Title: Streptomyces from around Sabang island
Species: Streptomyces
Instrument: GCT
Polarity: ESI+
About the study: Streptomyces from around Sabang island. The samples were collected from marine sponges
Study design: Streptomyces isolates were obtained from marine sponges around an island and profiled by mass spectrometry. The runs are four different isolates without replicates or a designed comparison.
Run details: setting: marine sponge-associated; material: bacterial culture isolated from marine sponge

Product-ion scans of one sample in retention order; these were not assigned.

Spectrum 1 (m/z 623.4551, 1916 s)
117.0876 [38] 133.0835 [50] 265.1615 [19] 313.3079 [100] 327.2012 [30] 349.2684 [33] 353.2140 [31] 357.3296 [62] 358.3384 [34] 397.2485 [34]
469.3542 [24] 494.2921 [22] 621.4623 [33] 623.4554 [42]

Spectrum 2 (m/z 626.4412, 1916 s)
117.0913 [32] 133.0829 [30] 291.2374 [37] 299.0622 [38] 313.3098 [49] 355.0729 [66] 356.0706 [34] 357.3329 [40] 371.1016 [100] 415.2494 [49]
417.3747 [29] 483.3672 [77] 609.5072 [39] 624.4774 [37]

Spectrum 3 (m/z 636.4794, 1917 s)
117.0868 [19] 273.1836 [17] 283.2605 [100] 291.2181 [21] 309.2327 [17] 311.2943 [78] 312.3018 [17] 349.2580 [25] 407.2966 [33] 465.3473 [15]
523.3799 [16] 617.4246 [33] 619.5853 [16] 634.4581 [26]

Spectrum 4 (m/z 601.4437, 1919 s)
133.0853 [40] 283.1745 [36] 291.2339 [17] 309.1895 [24] 313.3074 [55] 327.1979 [22] 353.2123 [36] 357.3384 [49] 397.2433 [35] 415.2547 [18]
441.2757 [19] 567.4335 [16] 573.3315 [17] 599.4468 [100]

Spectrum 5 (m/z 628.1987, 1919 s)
281.0471 [11] 285.0079 [16] 297.0820 [12] 299.0613 [29] 355.0687 [71] 356.0691 [24] 357.0687 [14] 359.0298 [8] 371.0997 [100] 372.1009 [38]
373.0934 [23] 429.0876 [20] 445.1203 [21] 446.1193 [10]

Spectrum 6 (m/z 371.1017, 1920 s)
272.1326 [14] 299.1553 [15] 312.1667 [16] 326.1879 [13] 339.1794 [11] 351.2458 [13] 353.3296 [13] 354.2337 [16] 355.0705 [12] 356.0712 [19]
356.2359 [22] 368.4211 [32] 369.2761 [18] 369.4112 [100]

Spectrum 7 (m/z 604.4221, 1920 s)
133.0833 [42] 291.2266 [39] 307.2577 [34] 309.1958 [39] 309.2794 [37] 310.1968 [30] 313.3115 [74] 314.3082 [29] 351.1081 [32] 357.3362 [45]
397.2427 [52] 593.4183 [33] 602.5500 [40] 604.4274 [100]

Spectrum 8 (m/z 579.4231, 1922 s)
133.0809 [28] 283.1812 [27] 283.2370 [37] 309.1876 [54] 313.2920 [45] 327.1958 [36] 353.2139 [40] 357.3310 [100] 367.3466 [42] 425.3297 [30]
439.3232 [24] 479.3914 [25] 565.4183 [34] 577.4059 [68]

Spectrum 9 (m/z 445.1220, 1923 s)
97.1005 [12] 109.0969 [11] 120.0871 [10] 169.1541 [12] 274.1698 [18] 291.1780 [10] 361.2803 [26] 388.2702 [17] 399.2383 [10] 401.3222 [12]
426.3317 [22] 442.3767 [16] 442.7390 [11] 443.3418 [100]

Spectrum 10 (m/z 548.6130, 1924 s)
149.1265 [2] 266.1890 [1] 270.3024 [1] 296.3277 [10] 297.3304 [2] 298.3475 [12] 299.3441 [3] 348.2846 [1] 528.3843 [1] 529.3584 [1]
533.4376 [2] 546.4795 [6] 546.7300 [1] 548.6103 [100]

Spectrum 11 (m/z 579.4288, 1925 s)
111.1124 [31] 133.0848 [65] 265.1645 [24] 283.1733 [38] 309.1851 [57] 313.3052 [97] 353.2165 [59] 357.3354 [100] 358.3412 [25] 441.2719 [30]
450.2686 [26] 503.3156 [30] 547.3383 [29] 576.5417 [26]

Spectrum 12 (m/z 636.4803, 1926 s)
117.0845 [45] 269.2533 [17] 283.2638 [55] 291.2132 [59] 311.2909 [100] 312.2960 [16] 331.2343 [22] 349.2613 [70] 407.2910 [56] 465.3436 [46]
466.3466 [28] 483.3755 [16] 505.3325 [18] 634.5791 [28]

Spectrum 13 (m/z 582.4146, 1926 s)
117.0837 [40] 133.0809 [38] 283.2798 [43] 313.3121 [28] 327.2083 [27] 328.2082 [30] 333.1791 [66] 357.3349 [100] 371.2175 [61] 425.3300 [44]
435.3589 [33] 547.3314 [28] 566.4393 [37] 580.5781 [40]

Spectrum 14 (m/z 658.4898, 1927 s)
95.0809 [47] 117.0912 [40] 289.2168 [32] 295.2293 [38] 341.3378 [100] 342.3269 [36] 349.2462 [42] 408.2887 [34] 409.3634 [36] 424.3335 [37]
459.2811 [54] 460.2867 [38] 641.4622 [38] 656.5167 [79]

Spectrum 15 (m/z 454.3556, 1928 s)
91.0480 [100] 92.0484 [17] 119.0846 [16] 163.0766 [36] 283.1689 [13] 319.2788 [42] 341.2412 [13] 370.2449 [13] 436.3684 [12] 437.3432 [16]
439.3133 [17] 440.3087 [12] 452.4192 [75] 454.3596 [66]

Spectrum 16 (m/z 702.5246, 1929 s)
95.0801 [17] 281.2418 [15] 283.2734 [38] 309.1967 [18] 311.3208 [100] 320.2578 [17] 341.3448 [27] 369.3724 [43] 370.3691 [16] 411.3573 [39]
427.4041 [27] 503.3138 [15] 504.3097 [18] 700.5375 [62]

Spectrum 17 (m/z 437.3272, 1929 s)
92.0542 [11] 95.0802 [19] 97.0635 [11] 289.1899 [11] 293.2403 [13] 300.1928 [13] 315.2880 [10] 323.1599 [10] 382.3402 [11] 400.3170 [11]
405.2549 [15] 421.3453 [20] 423.3779 [12] 435.3663 [100]

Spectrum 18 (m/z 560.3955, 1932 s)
111.1111 [19] 133.0900 [55] 265.1637 [20] 291.2284 [100] 292.2425 [25] 307.2599 [17] 313.3060 [22] 357.3283 [46] 363.2478 [21] 377.2110 [19]
423.2975 [22] 542.4081 [21] 547.3299 [20] 558.4432 [25]

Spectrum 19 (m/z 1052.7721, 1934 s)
99.0750 [2] 115.0749 [2] 117.0805 [4] 133.0850 [8] 294.2255 [2] 357.3276 [2] 420.2260 [2] 716.3356 [2] 734.3320 [2] 879.7193 [3]
969.7342 [2] 1034.5601 [4] 1035.7125 [4] 1052.7646 [100]

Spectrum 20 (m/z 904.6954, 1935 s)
98.0605 [83] 117.0995 [72] 309.2300 [81] 319.7513 [96] 328.0999 [69] 343.1231 [80] 369.4381 [76] 404.7864 [67] 409.3612 [96] 418.1703 [78]
437.3062 [67] 483.2977 [76] 493.3641 [74] 578.3746 [100]

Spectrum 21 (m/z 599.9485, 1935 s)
101.0579 [100] 297.2090 [12] 301.2752 [15] 302.2697 [12] 327.1978 [13] 357.3553 [13] 415.2500 [14] 484.3480 [17] 523.3844 [10] 580.4743 [11]
582.4427 [10] 583.4361 [30] 584.4373 [16] 597.5217 [27]

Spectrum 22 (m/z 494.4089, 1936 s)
88.0431 [21] 283.1820 [33] 284.2390 [16] 297.2147 [17] 308.2402 [18] 310.2400 [20] 353.2753 [16] 366.2949 [18] 391.3374 [67] 432.3708 [30]
447.3862 [19] 463.4168 [17] 480.4443 [17] 492.4437 [100]

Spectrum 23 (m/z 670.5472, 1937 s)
287.2551 [50] 288.2637 [15] 291.2334 [16] 311.2921 [27] 345.3009 [19] 393.3048 [17] 417.3712 [14] 461.3978 [22] 527.4028 [25] 653.3193 [17]
653.5286 [60] 654.5366 [30] 668.6028 [40] 670.5430 [100]

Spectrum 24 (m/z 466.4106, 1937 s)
105.0770 [12] 109.1038 [16] 283.1760 [28] 297.2737 [22] 301.2623 [16] 302.2886 [14] 336.1744 [12] 359.3153 [15] 430.5203 [10] 431.3530 [11]
448.3796 [10] 451.3772 [28] 452.3539 [13] 464.4063 [100]

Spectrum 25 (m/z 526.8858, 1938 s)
102.1234 [7] 257.2571 [9] 284.2268 [6] 299.3353 [10] 315.2930 [24] 316.2991 [11] 327.1911 [42] 328.2045 [6] 408.1397 [6] 454.3459 [6]
508.4276 [21] 509.3965 [13] 523.5963 [28] 524.5933 [100]

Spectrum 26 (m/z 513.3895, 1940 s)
133.0836 [28] 265.1752 [32] 313.3091 [39] 327.1947 [54] 357.3361 [42] 397.2381 [29] 415.2741 [25] 471.1093 [100] 473.0971 [91] 486.2874 [26]
503.3084 [49] 504.2934 [26] 511.3806 [44] 511.4800 [30]

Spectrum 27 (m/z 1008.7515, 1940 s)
117.1131 [1] 133.0750 [3] 292.2716 [1] 317.1826 [1] 489.8405 [1] 515.8538 [1] 571.2805 [2] 617.3625 [2] 697.5598 [1] 838.0701 [2]
858.1914 [1] 992.7103 [3] 993.7451 [2] 1008.7390 [100]

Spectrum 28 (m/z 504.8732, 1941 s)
109.0948 [25] 156.1279 [27] 277.1645 [26] 279.1399 [31] 308.2244 [45] 336.2571 [49] 361.2713 [43] 364.2947 [28] 371.1689 [28] 392.2359 [27]
445.3904 [34] 475.3986 [27] 487.3674 [38] 502.4386 [100]

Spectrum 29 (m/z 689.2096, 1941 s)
299.0604 [14] 355.0706 [14] 356.0680 [19] 357.0664 [27] 359.0320 [15] 361.0245 [19] 429.0877 [30] 430.0900 [40] 431.0854 [100] 432.0867 [58]
433.0831 [32] 686.1948 [42] 687.2004 [56] 689.1993 [14]

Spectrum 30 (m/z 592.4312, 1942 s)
101.0568 [31] 103.0491 [47] 309.2762 [99] 339.3217 [31] 363.2888 [53] 367.1124 [47] 383.3500 [47] 391.3096 [57] 447.2726 [35] 479.2507 [33]
573.3717 [71] 579.4724 [32] 590.4106 [67] 590.5519 [100]

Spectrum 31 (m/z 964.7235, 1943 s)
117.1077 [18] 133.0889 [12] 134.0827 [12] 259.1141 [9] 325.2993 [10] 353.2022 [12] 397.2572 [9] 487.3148 [10] 604.4672 [11] 886.0536 [13]
947.6745 [9] 948.7065 [36] 949.6806 [18] 964.7147 [100]

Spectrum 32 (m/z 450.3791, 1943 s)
87.0406 [13] 103.0376 [31] 107.0741 [8] 244.1077 [7] 283.2584 [8] 285.2850 [9] 313.3209 [19] 318.2053 [7] 392.3182 [11] 406.3390 [9]
414.3027 [14] 415.2986 [8] 433.3484 [17] 448.3890 [100]

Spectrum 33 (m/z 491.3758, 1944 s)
103.0469 [100] 117.0902 [40] 118.0627 [44] 140.9856 [49] 302.2502 [39] 309.1866 [98] 327.2034 [67] 356.1304 [41] 370.2079 [43] 375.3691 [41]
473.1927 [45] 477.3812 [46] 488.4250 [91] 489.4289 [71]

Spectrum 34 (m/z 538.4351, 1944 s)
284.3273 [5] 298.3439 [4] 536.6105 [100]

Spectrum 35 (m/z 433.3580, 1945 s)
119.0742 [9] 122.0652 [11] 270.1174 [11] 359.3153 [11] 360.9997 [10] 365.3179 [10] 368.6662 [12] 388.3089 [10] 404.3163 [10] 415.2698 [20]
418.3630 [11] 431.3126 [23] 431.4299 [11] 433.3585 [100]

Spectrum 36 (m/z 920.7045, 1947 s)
265.0100 [47] 355.0624 [73] 359.0403 [45] 369.3594 [100] 394.1589 [53] 395.3540 [65] 428.4084 [47] 511.2576 [61] 515.4681 [76] 559.3259 [49]
584.2620 [67] 774.5625 [56] 803.3505 [49] 814.0342 [59]

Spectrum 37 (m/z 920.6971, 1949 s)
285.2691 [57] 314.3066 [65] 371.0967 [74] 372.3620 [57] 445.1161 [69] 454.8810 [100] 514.3419 [74] 664.6052 [63] 683.1968 [60] 707.1302 [55]
716.4278 [60] 769.5128 [54] 905.6528 [65] 906.6711 [57]

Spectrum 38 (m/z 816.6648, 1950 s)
291.2157 [48] 311.3063 [79] 313.2661 [69] 369.3826 [78] 417.3603 [67] 424.3037 [73] 433.3546 [56] 434.3488 [51] 461.4074 [49] 481.3501 [100]
493.2902 [51] 765.4553 [51] 799.6084 [66] 800.6093 [96]

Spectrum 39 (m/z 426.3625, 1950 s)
95.0788 [14] 105.0661 [61] 109.0989 [61] 119.0813 [43] 133.0900 [24] 136.1239 [16] 147.1083 [15] 316.2999 [15] 336.2198 [15] 350.1347 [15]
356.2289 [14] 388.1598 [15] 407.3488 [25] 424.3736 [100]

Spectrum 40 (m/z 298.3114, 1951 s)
111.0716 [11] 296.7592 [4] 298.3079 [100]

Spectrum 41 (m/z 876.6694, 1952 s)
265.2191 [9] 309.0683 [7] 321.7594 [8] 341.3401 [10] 399.3607 [13] 411.8416 [7] 471.1005 [100] 472.1137 [18] 473.1028 [26] 485.3700 [7]
519.3912 [7] 653.5386 [7] 860.6852 [12] 861.6384 [14]

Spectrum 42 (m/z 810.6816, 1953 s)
255.2350 [100] 256.2321 [82] 257.2477 [13] 283.2950 [24] 311.3216 [19] 312.3192 [13] 320.2500 [17] 369.3701 [26] 370.3873 [18] 406.4271 [14]
418.8062 [13] 445.4159 [19] 652.5888 [17] 794.6826 [25]

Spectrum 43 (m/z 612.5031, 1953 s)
91.0502 [7] 279.1804 [7] 311.2873 [8] 355.0586 [8] 371.2198 [9] 415.2549 [28] 594.4969 [6] 595.4805 [12] 596.4870 [11] 597.4581 [10]
609.6107 [9] 610.5159 [13] 610.6240 [9] 612.5032 [100]

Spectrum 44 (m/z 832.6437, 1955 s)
283.2876 [46] 299.7180 [31] 311.3347 [23] 313.3043 [30] 341.3423 [100] 369.3624 [42] 399.3840 [20] 417.4068 [30] 515.4698 [27] 591.3548 [28]
631.5529 [22] 815.6120 [46] 816.5968 [37] 817.6043 [41]

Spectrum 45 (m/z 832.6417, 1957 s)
111.1131 [3] 133.0847 [3] 283.3018 [5] 313.3114 [4] 341.3292 [7] 342.3398 [2] 369.3637 [4] 473.0858 [3] 573.5080 [3] 689.5601 [4]
815.6013 [15] 816.6002 [24] 817.6022 [7] 832.6332 [100]

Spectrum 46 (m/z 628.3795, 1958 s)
134.0611 [6] 136.0328 [6] 301.2733 [6] 349.2691 [5] 404.1202 [38] 405.1297 [10] 415.2600 [7] 417.3680 [4] 483.3603 [8] 484.3623 [5]
516.2427 [5] 609.5073 [7] 626.5154 [12] 628.3708 [100]

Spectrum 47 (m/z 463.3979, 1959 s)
97.0553 [23] 136.1188 [26] 278.1937 [41] 289.2532 [22] 292.2161 [44] 306.2199 [24] 333.2446 [22] 343.2693 [27] 390.2982 [23] 418.3586 [23]
446.3582 [23] 460.3949 [41] 461.4029 [100] 463.3938 [64]

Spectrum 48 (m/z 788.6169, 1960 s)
291.2085 [2] 309.1899 [4] 311.3285 [5] 313.3082 [7] 353.2162 [2] 358.3357 [2] 369.3715 [7] 427.4109 [4] 547.3208 [2] 771.5847 [21]
772.5716 [19] 773.5822 [2] 774.5816 [2] 788.6066 [100]

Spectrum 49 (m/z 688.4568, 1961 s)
355.0712 [28] 356.0686 [20] 357.0670 [28] 359.0385 [15] 360.0304 [15] 361.0238 [24] 429.0899 [42] 430.0869 [67] 431.0859 [100] 432.0855 [34]
433.0807 [16] 635.4142 [14] 685.1994 [13] 686.1997 [58]

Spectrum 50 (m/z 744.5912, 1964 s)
262.2533 [28] 313.3072 [21] 353.2147 [7] 357.3347 [11] 503.2904 [12] 544.4995 [21] 545.5179 [10] 562.5156 [38] 563.5173 [23] 724.5634 [50]
725.5662 [27] 727.5536 [100] 728.5593 [39] 729.5443 [12]

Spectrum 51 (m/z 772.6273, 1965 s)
262.2462 [6] 289.2562 [7] 332.2847 [7] 350.8621 [6] 389.3292 [7] 399.3975 [8] 417.3764 [11] 437.3224 [7] 443.7966 [7] 755.5869 [14]
756.5855 [21] 757.5742 [7] 765.8292 [13] 772.6196 [100]

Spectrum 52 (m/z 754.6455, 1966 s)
103.0710 [5] 283.2915 [2] 299.2317 [3] 307.7366 [2] 311.3379 [2] 312.2917 [2] 341.3312 [3] 369.3734 [8] 424.3170 [2] 485.4648 [2]
736.6371 [4] 751.5367 [8] 752.6530 [8] 754.6343 [100]

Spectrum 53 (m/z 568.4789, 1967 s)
299.1843 [24] 301.2673 [49] 310.2694 [20] 327.1944 [38] 335.2577 [47] 371.2278 [100] 403.3335 [42] 463.3964 [22] 532.5089 [20] 551.4460 [92]
552.4510 [44] 553.4238 [58] 565.5975 [35] 566.5772 [57]

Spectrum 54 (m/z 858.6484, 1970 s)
111.0758 [70] 276.0999 [70] 285.2859 [64] 286.1481 [66] 311.3659 [72] 317.2592 [64] 350.7538 [67] 481.3878 [70] 674.6678 [62] 717.7553 [75]
720.7097 [66] 769.7106 [72] 842.6179 [100] 843.6215 [97]

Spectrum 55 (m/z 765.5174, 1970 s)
117.0886 [12] 284.7415 [8] 289.1932 [10] 298.7544 [12] 311.3257 [18] 312.3321 [9] 355.2225 [10] 369.3751 [32] 427.4218 [8] 428.4105 [16]
544.4968 [8] 762.6560 [9] 763.5854 [9] 765.5192 [100]

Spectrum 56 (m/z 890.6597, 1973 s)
107.0777 [69] 132.0619 [69] 277.2042 [93] 289.2196 [74] 291.2342 [72] 292.2433 [69] 299.1788 [83] 351.2545 [78] 399.1590 [78] 407.3081 [81]
465.3290 [70] 500.3700 [100] 528.3171 [74] 600.4373 [74]

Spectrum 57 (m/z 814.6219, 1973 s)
289.2483 [40] 335.2882 [37] 341.3415 [41] 417.3558 [43] 418.3680 [30] 443.5213 [31] 551.3379 [33] 598.4590 [29] 607.4873 [33] 789.8516 [31]
797.6574 [39] 798.5979 [71] 799.6136 [100] 800.6268 [65]

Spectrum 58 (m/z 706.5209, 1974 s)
294.2736 [4] 311.3334 [9] 334.9226 [3] 369.3629 [15] 411.3590 [7] 427.4090 [6] 431.3740 [4] 440.3351 [3] 482.3746 [4] 517.3367 [4]
519.3466 [3] 703.5527 [18] 704.5759 [8] 706.5120 [100]

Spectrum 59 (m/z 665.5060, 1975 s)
115.0820 [12] 117.0878 [17] 282.2683 [10] 292.2155 [13] 313.7398 [10] 349.2493 [18] 375.2646 [13] 407.3338 [13] 409.4050 [14] 447.3061 [11]
465.3315 [10] 523.3810 [18] 662.4865 [97] 663.4848 [100]

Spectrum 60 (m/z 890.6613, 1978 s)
107.0901 [57] 109.0959 [66] 122.0946 [62] 133.0838 [68] 283.2907 [68] 292.2704 [66] 338.2520 [77] 341.3493 [100] 366.2655 [50] 369.3720 [55]
441.8633 [65] 485.4616 [49] 519.3265 [62] 677.4281 [47]
